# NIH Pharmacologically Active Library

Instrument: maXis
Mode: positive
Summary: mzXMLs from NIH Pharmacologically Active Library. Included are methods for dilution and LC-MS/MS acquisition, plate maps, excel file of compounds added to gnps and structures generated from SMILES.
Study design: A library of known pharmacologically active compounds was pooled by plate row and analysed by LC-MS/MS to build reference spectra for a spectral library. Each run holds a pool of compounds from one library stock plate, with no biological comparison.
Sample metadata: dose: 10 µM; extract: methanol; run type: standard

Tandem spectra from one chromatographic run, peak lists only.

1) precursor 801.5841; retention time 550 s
543.372, int 1000; 749.357, int 556; 751.366, int 432; 543.874, int 408; 329.109, int 406; 750.359, int 388; 544.367, int 335; 333.103, int 309; 537.395, int 309; 403.142, int 305; 679.324, int 305; 218.992, int 281; 162.937, int 227; 331.104, int 227; 571.338, int 213; 677.335, int 211; 180.949, int 209; 459.270, int 209; 754.346, int 195; 235.012, int 189; 259.016, int 189; 460.783, int 187

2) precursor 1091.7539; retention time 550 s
577.333, int 1000; 409.147, int 677; 579.329, int 592; 578.336, int 517; 411.141, int 221; 240.960, int 214; 580.333, int 189; 410.150, int 158; 226.946, int 103; 581.339, int 101; 412.137, int 99; 241.959, int 93; 254.287, int 91; 242.959, int 84; 531.076, int 77; 74.102, int 68; 509.256, int 64; 576.112, int 64; 543.950, int 63; 579.231, int 63; 240.922, int 59; 390.392, int 58

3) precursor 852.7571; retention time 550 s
143.017, int 1000; 145.010, int 196; 338.342, int 186; 329.210, int 177; 161.029, int 153; 330.218, int 146; 279.276, int 129; 338.126, int 126; 115.023, int 124; 149.134, int 119; 472.010, int 119; 537.394, int 117; 337.118, int 115; 302.259, int 110; 339.255, int 110; 695.273, int 110; 234.966, int 107; 76.977, int 105; 133.034, int 105; 324.936, int 103; 579.393, int 103; 135.115, int 100

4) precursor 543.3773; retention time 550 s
234.958, int 1000; 180.947, int 792; 329.108, int 643; 230.997, int 606; 331.114, int 535; 540.396, int 486; 216.979, int 457; 162.936, int 448; 222.988, int 419; 220.970, int 390; 509.156, int 390; 541.386, int 374; 261.049, int 344; 235.014, int 340; 437.127, int 336; 233.014, int 320; 218.966, int 307; 403.147, int 295; 330.112, int 291; 218.997, int 270; 287.178, int 266; 224.974, int 261

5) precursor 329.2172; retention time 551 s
162.932, int 1000; 180.947, int 703; 116.930, int 684; 182.940, int 637; 136.935, int 551; 134.940, int 535; 164.933, int 488; 216.984, int 410; 144.941, int 398; 183.943, int 352; 230.995, int 352; 92.908, int 344; 240.268, int 344; 165.936, int 312; 210.974, int 312; 234.992, int 277; 146.943, int 270; 137.936, int 258; 220.976, int 258; 222.969, int 230; 145.026, int 223; 65.012, int 211

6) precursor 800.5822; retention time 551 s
749.360, int 1000; 543.369, int 939; 329.109, int 683; 751.358, int 581; 545.366, int 522; 543.874, int 516; 459.275, int 479; 544.370, int 473; 375.183, int 464; 509.151, int 410; 750.364, int 363; 331.105, int 354; 544.871, int 352; 376.182, int 339; 752.360, int 294; 677.339, int 287; 234.962, int 283; 403.138, int 281; 259.030, int 257; 511.156, int 242; 679.337, int 220; 330.112, int 212

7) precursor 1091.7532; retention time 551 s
577.331, int 1000; 579.329, int 433; 409.145, int 398; 240.960, int 346; 578.337, int 306; 580.338, int 189; 411.148, int 175; 143.017, int 143; 410.150, int 113; 329.213, int 90; 412.143, int 82; 242.956, int 67; 537.390, int 58; 181.208, int 56; 464.023, int 49; 85.930, int 48; 581.329, int 48; 203.177, int 45; 281.823, int 44; 286.820, int 44; 226.956, int 43; 539.558, int 43

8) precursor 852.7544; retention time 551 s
143.014, int 1000; 329.214, int 424; 330.210, int 263; 338.338, int 263; 144.018, int 246; 537.403, int 242; 543.862, int 237; 339.251, int 233; 339.159, int 229; 111.082, int 220; 99.053, int 212; 55.086, int 208; 263.032, int 208; 234.987, int 195; 375.681, int 195; 145.011, int 191; 249.018, int 191; 421.134, int 191; 125.100, int 186; 730.987, int 186; 845.557, int 186; 161.020, int 182

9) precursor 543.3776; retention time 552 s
180.945, int 1000; 164.930, int 591; 332.100, int 448; 329.110, int 427; 222.998, int 416; 234.950, int 376; 252.960, int 362; 248.033, int 355; 202.966, int 348; 331.117, int 344; 540.385, int 323; 403.137, int 315; 218.995, int 283; 245.023, int 280; 404.151, int 265; 233.006, int 258; 146.940, int 254; 162.934, int 251; 216.980, int 251; 333.116, int 251; 231.000, int 240; 332.127, int 237

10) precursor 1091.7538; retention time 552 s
577.332, int 1000; 579.332, int 533; 409.146, int 487; 578.330, int 293; 580.338, int 292; 240.959, int 244; 242.954, int 175; 411.143, int 112; 410.147, int 96; 412.149, int 64; 143.014, int 63; 319.353, int 61; 581.319, int 53; 138.060, int 45; 301.671, int 42; 475.511, int 42; 349.110, int 40; 409.074, int 39; 717.309, int 39; 537.382, int 37; 153.164, int 36; 168.942, int 36

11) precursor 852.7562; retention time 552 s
143.015, int 1000; 321.317, int 521; 338.340, int 439; 161.026, int 321; 144.019, int 269; 122.076, int 251; 537.391, int 251; 141.103, int 207; 143.082, int 199; 330.231, int 199; 166.944, int 196; 270.899, int 196; 303.322, int 196; 237.263, int 188; 115.023, int 184; 319.303, int 184; 162.941, int 177; 218.130, int 177; 296.864, int 177; 337.125, int 177; 182.115, int 173; 808.990, int 173

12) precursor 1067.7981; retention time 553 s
553.384, int 1000; 313.179, int 407; 554.384, int 265; 537.390, int 203; 555.379, int 187; 314.183, int 131; 551.375, int 76; 556.380, int 60; 315.180, int 57; 538.402, int 54; 551.883, int 41; 553.542, int 39; 544.372, int 38; 545.170, int 36; 467.769, int 35; 111.118, int 35; 283.842, int 35; 264.197, int 34; 329.082, int 34; 547.192, int 34; 554.135, int 33; 350.912, int 32

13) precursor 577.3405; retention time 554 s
240.955, int 1000; 411.150, int 374; 242.959, int 309; 168.936, int 289; 170.936, int 244; 222.965, int 224; 409.142, int 219; 574.803, int 207; 249.124, int 199; 196.950, int 183; 163.165, int 175; 557.307, int 175; 538.209, int 171; 123.111, int 167; 321.162, int 167; 241.955, int 163; 575.397, int 159; 112.012, int 150; 310.834, int 150; 224.947, int 146; 512.089, int 146; 203.001, int 138

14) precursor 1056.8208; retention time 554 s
537.393, int 1000; 538.397, int 953; 539.396, int 527; 540.394, int 162; 543.369, int 32; 544.360, int 25; 541.391, int 21; 543.874, int 20; 537.915, int 12; 542.390, int 12; 544.866, int 11

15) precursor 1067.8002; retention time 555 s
553.382, int 1000; 313.180, int 721; 554.385, int 576; 555.382, int 310; 537.388, int 159; 551.379, int 84; 314.183, int 81; 329.198, int 65; 263.197, int 62; 556.347, int 57; 551.848, int 55; 459.271, int 53; 316.176, int 52; 550.383, int 52; 552.388, int 51; 543.867, int 50; 544.372, int 46; 311.301, int 45; 143.022, int 44; 404.173, int 43; 428.266, int 42; 538.427, int 42

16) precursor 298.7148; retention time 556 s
144.966, int 1000; 219.013, int 656; 201.007, int 632; 234.998, int 534; 110.982, int 393; 131.984, int 356; 126.956, int 350; 254.204, int 331; 217.979, int 319; 137.182, int 313; 182.990, int 307; 162.970, int 301; 212.136, int 301; 253.006, int 294; 269.119, int 282; 145.967, int 276; 203.006, int 276; 180.077, int 264; 216.982, int 258; 198.965, int 251; 128.985, int 245; 221.025, int 245

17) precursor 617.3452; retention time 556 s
240.960, int 1000; 409.146, int 690; 242.954, int 655; 162.932, int 567; 401.160, int 562; 216.985, int 556; 231.003, int 550; 118.923, int 538; 577.325, int 521; 180.945, int 485; 225.149, int 404; 194.936, int 357; 331.111, int 345; 150.938, int 333; 259.025, int 333; 217.982, int 322; 142.943, int 316; 101.909, int 310; 144.932, int 304; 116.982, int 298; 297.169, int 298; 301.076, int 298

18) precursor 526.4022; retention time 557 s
219.017, int 1000; 405.216, int 732; 201.007, int 536; 387.200, int 520; 475.200, int 449; 369.212, int 402; 423.182, int 394; 237.024, int 386; 105.002, int 362; 201.032, int 362; 238.054, int 362; 390.199, int 362; 421.203, int 362; 477.204, int 362; 167.019, int 354; 388.214, int 354; 444.997, int 354; 147.000, int 346; 220.996, int 346; 407.232, int 346; 482.475, int 346; 482.383, int 339

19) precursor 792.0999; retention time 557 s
534.383, int 1000; 534.877, int 725; 385.168, int 519; 450.289, int 471; 403.180, int 440; 234.992, int 392; 535.388, int 375; 366.198, int 351; 216.983, int 320; 450.785, int 313; 535.874, int 313; 659.380, int 309; 536.388, int 299; 404.180, int 234; 405.166, int 220; 574.316, int 220; 537.414, int 217; 452.324, int 210; 100.117, int 203; 386.177, int 199; 282.107, int 192; 735.379, int 192

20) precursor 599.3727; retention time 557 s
385.171, int 1000; 253.005, int 686; 234.996, int 654; 144.963, int 641; 403.181, int 297; 216.984, int 252; 404.195, int 248; 198.968, int 235; 397.900, int 186; 110.977, int 173; 386.990, int 170; 220.018, int 154; 288.954, int 154; 363.243, int 154; 190.974, int 150; 217.988, int 150; 256.950, int 144; 218.956, int 141; 246.936, int 141; 92.926, int 137; 559.536, int 137; 235.997, int 134

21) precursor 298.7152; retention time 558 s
216.982, int 1000; 234.991, int 534; 144.963, int 510; 198.974, int 457; 219.017, int 364; 201.004, int 281; 126.955, int 260; 146.994, int 257; 243.165, int 251; 113.007, int 206; 162.971, int 185; 158.927, int 179; 160.088, int 176; 57.014, int 170; 226.824, int 161; 110.976, int 155; 147.991, int 155; 128.988, int 146; 194.910, int 146; 145.002, int 140; 216.938, int 140; 232.930, int 140

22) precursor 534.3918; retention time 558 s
385.167, int 1000; 216.981, int 806; 234.993, int 621; 144.963, int 379; 143.021, int 328; 387.174, int 302; 403.176, int 276; 386.178, int 228; 369.203, int 162; 78.956, int 160; 217.988, int 157; 202.955, int 148; 507.156, int 148; 104.999, int 142; 285.147, int 142; 370.203, int 142; 421.208, int 142; 253.003, int 137; 290.252, int 137; 404.182, int 137; 123.118, int 134; 198.994, int 134

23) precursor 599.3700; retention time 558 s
216.982, int 1000; 385.169, int 953; 234.995, int 863; 403.180, int 726; 386.167, int 595; 144.962, int 439; 252.998, int 327; 404.192, int 271; 162.970, int 265; 214.919, int 227; 225.150, int 227; 62.972, int 224; 599.369, int 221; 198.974, int 212; 387.174, int 199; 217.987, int 196; 471.508, int 181; 236.985, int 171; 288.241, int 162; 219.000, int 153; 459.327, int 153; 219.997, int 150

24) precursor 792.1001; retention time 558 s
534.885, int 1000; 534.376, int 770; 450.285, int 761; 282.097, int 596; 451.309, int 488; 731.390, int 474; 535.881, int 432; 216.980, int 427; 408.092, int 314; 216.946, int 310; 451.254, int 305; 163.990, int 296; 232.935, int 296; 757.982, int 296; 369.181, int 277; 176.947, int 244; 332.133, int 244; 625.367, int 244; 180.007, int 239; 454.791, int 239; 612.325, int 239; 231.885, int 235

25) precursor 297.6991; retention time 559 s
144.963, int 1000; 126.952, int 752; 158.928, int 752; 216.985, int 585; 198.971, int 561; 110.976, int 419; 162.969, int 382; 180.983, int 370; 250.939, int 293; 234.994, int 260; 201.006, int 256; 220.907, int 240; 184.906, int 236; 243.153, int 228; 61.937, int 224; 146.960, int 219; 198.116, int 207; 127.910, int 203; 111.976, int 199; 217.992, int 199; 154.935, int 195; 156.889, int 191

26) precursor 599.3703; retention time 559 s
234.991, int 1000; 385.168, int 992; 403.183, int 731; 216.984, int 700; 144.963, int 514; 198.967, int 305; 386.180, int 300; 110.978, int 227; 253.000, int 188; 387.187, int 180; 405.191, int 180; 253.045, int 154; 220.978, int 146; 455.029, int 146; 248.195, int 141; 250.928, int 141; 271.023, int 130; 184.854, int 123; 244.162, int 123; 225.148, int 115; 332.895, int 115; 404.177, int 115

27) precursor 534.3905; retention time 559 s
403.177, int 1000; 234.996, int 990; 216.979, int 912; 385.173, int 881; 386.177, int 487; 232.929, int 482; 217.992, int 394; 81.089, int 378; 144.963, int 337; 115.023, int 301; 413.822, int 290; 364.858, int 280; 421.837, int 280; 356.858, int 275; 369.101, int 275; 99.974, int 270; 344.842, int 270; 235.998, int 264; 236.913, int 264; 502.287, int 264; 91.878, int 254; 434.343, int 254

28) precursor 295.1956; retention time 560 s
158.926, int 1000; 126.953, int 660; 216.985, int 601; 214.917, int 458; 162.971, int 315; 186.916, int 302; 198.972, int 298; 234.994, int 298; 144.964, int 273; 201.899, int 240; 247.077, int 235; 170.159, int 223; 176.932, int 223; 104.933, int 214; 123.116, int 206; 255.024, int 206; 121.029, int 202; 117.996, int 198; 180.985, int 189; 200.995, int 189; 230.814, int 185; 232.926, int 181

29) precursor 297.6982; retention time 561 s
234.998, int 1000; 198.971, int 702; 158.924, int 678; 216.982, int 567; 144.966, int 534; 96.929, int 495; 110.975, int 490; 186.914, int 481; 126.952, int 394; 212.142, int 375; 214.916, int 356; 124.005, int 317; 289.249, int 293; 143.878, int 284; 253.000, int 260; 176.935, int 245; 194.944, int 240; 142.918, int 236; 198.111, int 236; 232.930, int 226; 58.939, int 221; 169.923, int 216

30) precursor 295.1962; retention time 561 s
158.927, int 1000; 216.983, int 705; 234.992, int 668; 214.916, int 555; 126.951, int 514; 162.975, int 436; 144.965, int 382; 232.930, int 336; 140.917, int 300; 230.880, int 295; 118.063, int 241; 181.989, int 241; 198.975, int 241; 186.919, int 236; 180.983, int 232; 250.932, int 232; 104.004, int 227; 89.873, int 223; 112.981, int 218; 226.112, int 218; 220.902, int 200; 189.867, int 195

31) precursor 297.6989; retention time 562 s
162.973, int 1000; 158.928, int 920; 140.919, int 854; 216.988, int 808; 126.953, int 768; 253.001, int 722; 214.915, int 623; 144.963, int 596; 92.023, int 404; 250.944, int 377; 148.944, int 351; 94.016, int 338; 247.951, int 338; 169.985, int 331; 69.939, int 318; 186.926, int 318; 221.997, int 318; 162.875, int 311; 170.930, int 311; 212.955, int 311; 236.904, int 305; 80.901, int 298

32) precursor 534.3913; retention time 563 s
337.278, int 1000; 214.918, int 983; 395.007, int 885; 319.274, int 853; 144.985, int 836; 388.205, int 836; 206.029, int 820; 354.305, int 803; 143.014, int 771; 228.891, int 754; 344.872, int 754; 396.282, int 754; 476.049, int 754; 250.931, int 721; 369.216, int 721; 144.018, int 705; 152.996, int 705; 384.723, int 705; 385.165, int 705; 144.961, int 688; 163.885, int 688; 232.927, int 688

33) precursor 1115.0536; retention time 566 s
194.036, int 1000; 196.027, int 723; 190.957, int 239; 176.022, int 225; 892.617, int 225; 951.917, int 225; 307.245, int 211; 195.050, int 201; 416.921, int 201; 204.024, int 196; 294.127, int 196; 888.839, int 191; 174.012, int 182; 149.015, int 177; 584.825, int 167; 599.363, int 167; 253.064, int 158; 601.387, int 158; 537.388, int 153; 389.897, int 124; 485.826, int 124; 789.980, int 96

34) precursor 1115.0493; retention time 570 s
194.034, int 1000; 196.028, int 641; 621.768, int 250; 197.232, int 218; 909.583, int 181; 112.085, int 177; 903.064, int 177; 174.007, int 157; 195.038, int 153; 197.033, int 153; 927.935, int 149; 922.003, int 145; 846.286, int 141; 213.937, int 137; 401.118, int 133; 134.976, int 129; 427.892, int 129; 204.026, int 125; 393.043, int 121; 1060.486, int 117; 767.045, int 109; 968.822, int 109

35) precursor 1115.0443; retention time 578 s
194.034, int 1000; 196.034, int 629; 454.999, int 215; 96.895, int 178; 192.026, int 178; 194.006, int 171; 907.520, int 171; 174.012, int 153; 197.033, int 153; 195.030, int 142; 206.024, int 135; 739.411, int 116; 819.536, int 109; 687.590, int 105; 959.533, int 105; 543.444, int 98; 953.513, int 80; 939.607, int 69; 832.642, int 58; 883.393, int 58; 455.122, int 55; 199.101, int 47

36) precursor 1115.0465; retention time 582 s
196.031, int 1000; 194.035, int 914; 176.024, int 332; 195.036, int 255; 177.005, int 212; 302.002, int 202; 213.990, int 192; 897.892, int 192; 178.029, int 188; 162.010, int 183; 175.009, int 183; 272.903, int 183; 749.120, int 183; 932.615, int 183; 867.551, int 178; 557.306, int 173; 212.006, int 168; 197.033, int 163; 345.793, int 144; 214.010, int 120; 798.157, int 111; 1044.492, int 111

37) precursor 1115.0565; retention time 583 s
194.034, int 1000; 196.031, int 357; 199.055, int 159; 193.911, int 156; 178.026, int 146; 197.039, int 131; 872.352, int 128; 782.790, int 119; 859.882, int 116; 190.012, int 113; 271.039, int 113; 990.950, int 113; 912.550, int 110; 867.486, int 107; 195.033, int 104; 538.406, int 104; 868.571, int 104; 656.692, int 101; 1023.958, int 94; 381.854, int 91; 194.009, int 88; 819.290, int 82

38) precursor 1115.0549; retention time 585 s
194.031, int 1000; 196.030, int 547; 197.044, int 382; 919.640, int 344; 190.775, int 255; 205.033, int 208; 923.241, int 208; 93.093, int 203; 194.999, int 189; 1013.887, int 189; 75.939, int 184; 861.545, int 179; 195.032, int 170; 629.808, int 170; 145.827, int 165; 572.161, int 151; 947.032, int 151; 160.991, int 137; 194.002, int 137; 951.122, int 137; 127.096, int 127; 192.020, int 127

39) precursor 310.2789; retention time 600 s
109.101, int 1000; 268.868, int 816; 118.121, int 694; 209.031, int 633; 212.145, int 612; 258.888, int 551; 242.893, int 469; 144.073, int 367
